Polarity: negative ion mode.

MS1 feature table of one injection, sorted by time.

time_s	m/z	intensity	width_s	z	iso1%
440	136.897	5.1e0	11	-	-
441	202.893	1.0e1	21	-	-
442	143.899	2.2e1	22	-	-
442	102.947	1.9e1	27	-	-
442	248.937	1.6e1	15	-	-
442	146.933	1.5e1	11	-	-
442	175.872	6.1e0	14	-	-
444	250.942	2.0e1	6	-	-
445	246.931	1.2e1	9	-	-
445	103.920	8.1e0	10	-	-
446	259.826	8.1e0	10	-	-
447	646.236	3.0e0	5	-	-
448	100.932	1.0e1	13	-	-
448	104.929	6.1e0	10	-	-
449	302.790	1.0e1	18	-	-
451	143.896	1.8e1	6	-	-
451	140.901	1.7e1	11	-	-
451	186.890	5.1e0	9	-	-
452	176.853	1.9e1	11	-	-
452	270.867	8.1e0	17	-	-
453	737.338	8.1e0	7	-	-
454	246.935	1.5e1	8	-	-
457	218.828	1.1e1	8	-	-
457	188.885	1.0e1	16	-	-
457	146.941	9.1e0	7	-	-
457	118.925	4.1e0	6	-	-
457	214.823	4.1e0	6	-	-
458	103.919	6.1e0	13	-	-
459	142.896	1.5e1	12	-	-
459	148.901	1.2e1	29	-	-
460	304.775	9.2e0	8	-	-
460	101.966	7.1e0	17	-	-
460	114.935	6.1e0	7	-	-
461	306.795	9.2e0	12	-	-
461	219.826	3.9e0	9	-	-
464	522.251	2.2e1	5	-	-
464	177.861	5.1e0	6	-	-
464	189.883	4.1e0	7	-	-
467	262.820	1.3e1	9	-	-
467	145.898	1.1e1	26	-	-
468	143.898	1.7e1	15	-	-
469	190.887	1.2e1	20	-	-
470	689.329	1.3e1	14	-	-
470	245.815	6.2e0	9	-	-
470	112.982	5.1e0	23	-	-
470	154.946	5.1e0	14	-	-
471	247.940	8.0e0	9	-	-
472	496.718	1.3e1	10	-	-
472	577.159	8.1e0	5	-	-
472	235.823	4.1e0	5	-	-
472	114.934	3.0e0	7	-	-
473	102.947	1.4e1	14	-	-
473	101.969	5.1e0	9	-	-
475	667.056	4.1e0	9	-	-
476	143.897	1.7e1	26	-	-
476	117.926	1.2e1	9	-	-
477	250.943	1.3e1	32	-	-
478	148.898	1.4e1	21	-	-
480	402.812	5.1e0	9	-	-
481	174.863	1.7e1	19	-	-
481	178.841	1.6e1	17	-	-
481	240.866	1.1e1	7	-	-
482	308.784	7.1e0	7	-	-
482	260.807	6.1e0	10	-	-
483	104.928	5.1e0	12	-	-
484	247.939	7.1e0	12	-	-
485	739.216	5.1e0	8	-	-
486	167.972	5.8e0	9	-	-
487	142.892	1.4e1	10	-	-
488	137.010	1.4e1	26	-	-
488	303.777	7.1e0	7	-	-
489	118.930	8.1e0	5	-	-
492	148.898	1.7e1	11	-	-
492	176.849	1.5e1	12	-	-
492	103.916	6.1e0	6	-	-
492	129.934	4.1e0	12	-	-
493	190.888	1.1e1	15	-	-
493	136.890	7.1e0	8	-	-
494	246.939	1.0e1	6	-	-
495	479.194	9.1e0	7	-	-
496	114.935	6.1e0	10	-	-
496	631.608	4.1e0	7	-	-
497	144.892	1.4e1	4	-	-
497	112.985	7.1e0	7	-	-
497	259.826	7.1e0	9	-	-
498	573.286	1.6e1	5	-	-
502	307.771	1.0e1	7	-	-
502	186.932	6.1e0	7	-	-
504	304.785	1.5e1	9	-	-
505	140.899	1.7e1	46	-	-
505	100.934	1.5e1	15	-	-
506	104.928	6.1e0	15	-	-
507	248.941	1.1e1	8	-	-
507	256.821	1.0e1	10	-	-
507	174.897	8.7e0	7	-	-
507	429.794	7.1e0	9	-	-
508	250.941	1.1e1	8	-	-
508	103.921	9.1e0	8	-	-
508	248.860	5.1e0	17	-	-
509	262.821	1.4e1	13	-	-
